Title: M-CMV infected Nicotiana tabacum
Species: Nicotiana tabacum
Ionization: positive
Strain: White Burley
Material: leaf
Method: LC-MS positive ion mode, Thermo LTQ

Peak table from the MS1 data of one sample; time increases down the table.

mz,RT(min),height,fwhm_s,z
751.5,0.56,2.3e4,3,-
485.1,0.56,2.3e4,4,-
598.5,0.56,2.2e4,3,-
468.4,0.56,2.2e4,3,-
617.8,0.56,2.2e4,4,-
666.1,0.56,2.1e4,3,-
486.1,0.56,2.1e4,4,-
594.6,0.56,2.1e4,2,-
840.2,0.56,2.1e4,3,-
425.5,0.56,2.1e4,4,-
629.6,0.56,2.0e4,4,-
460.1,0.56,2.0e4,2,-
609.7,0.56,2.0e4,4,-
892.4,0.56,2.0e4,3,-
376.2,0.56,2.0e4,5,-
719.8,0.56,1.9e4,6,-
818.7,0.56,1.9e4,3,-
565.3,0.56,1.9e4,4,-
440.4,0.56,1.9e4,3,-
653.3,0.56,1.9e4,3,1
409.0,0.56,1.9e4,3,-
897.8,0.56,1.8e4,3,-
390.0,0.56,1.8e4,2,-
710.0,0.56,1.8e4,3,-
447.3,0.56,1.8e4,5,-
360.6,0.56,1.7e4,5,-
799.7,0.56,1.7e4,3,-
684.7,0.56,1.7e4,2,-
746.9,0.56,1.7e4,4,-
779.6,0.56,1.7e4,3,-
896.6,0.56,1.7e4,3,-
142.2,0.56,1.7e4,5,-
667.2,0.56,1.6e4,4,-
691.8,0.56,1.5e4,8,-
684.0,0.56,1.4e4,3,-
762.3,0.56,1.4e4,3,-
257.2,0.56,1.4e4,4,-
430.0,0.56,3.6e4,2,-
538.2,0.56,3.6e4,4,-
729.9,0.56,3.5e4,4,-
648.5,0.56,3.5e4,5,-
546.6,0.56,3.3e4,4,-
530.2,0.56,3.2e4,4,-
416.9,0.56,3.0e4,5,-
608.8,0.56,2.9e4,2,-
161.0,0.56,2.8e4,4,-
256.3,0.56,2.8e4,3,-
587.1,0.56,2.7e4,4,-
428.9,0.56,2.7e4,4,-
288.7,0.56,2.7e4,4,-
477.3,0.56,2.7e4,4,-
734.9,0.56,2.7e4,3,1
303.0,0.56,2.6e4,4,-
469.2,0.56,2.4e4,3,-
599.3,0.56,2.4e4,3,-
814.8,0.56,2.2e4,3,-
364.6,0.56,2.2e4,6,-
455.3,0.56,2.1e4,4,-
518.1,0.56,2.1e4,3,-
553.9,0.56,2.1e4,2,-
850.6,0.56,2.1e4,4,-
582.7,0.56,2.0e4,5,-
647.2,0.56,1.9e4,4,-
812.5,0.56,1.9e4,2,-
681.1,0.56,1.8e4,5,-
914.1,0.56,1.8e4,2,-
745.1,0.56,1.8e4,3,-
959.8,0.56,1.8e4,2,-
607.7,0.56,1.7e4,4,-
563.1,0.56,1.6e4,2,-
499.1,0.56,1.6e4,5,-
318.2,0.56,1.5e4,6,-
820.8,0.56,1.5e4,3,-
456.3,0.56,1.5e4,4,-
352.5,0.56,1.5e4,3,-
386.6,0.56,1.4e4,4,-
306.0,0.57,3.7e4,1,-
319.4,0.57,2.9e4,2,-
616.8,0.57,2.8e4,3,-
428.2,0.57,2.6e4,5,-
436.4,0.57,2.6e4,2,-
629.0,0.57,2.4e4,7,-
418.6,0.57,2.3e4,1,-
537.2,0.57,2.1e4,4,-
487.9,0.57,2.1e4,4,-
212.3,0.57,2.0e4,2,-
642.1,0.57,2.0e4,5,-
669.3,0.57,2.0e4,4,-
851.0,0.57,1.9e4,5,-
912.7,0.57,1.8e4,6,-
774.7,0.57,1.8e4,2,-
821.5,0.57,1.8e4,2,-
922.6,0.57,1.6e4,4,-
738.2,0.57,1.5e4,4,-
579.2,0.57,1.5e4,4,-
410.5,0.57,1.5e4,5,-
724.0,0.57,1.4e4,6,-
937.6,0.57,1.3e4,2,-
482.6,0.58,2.7e4,4,-
255.0,0.58,1.7e4,6,-
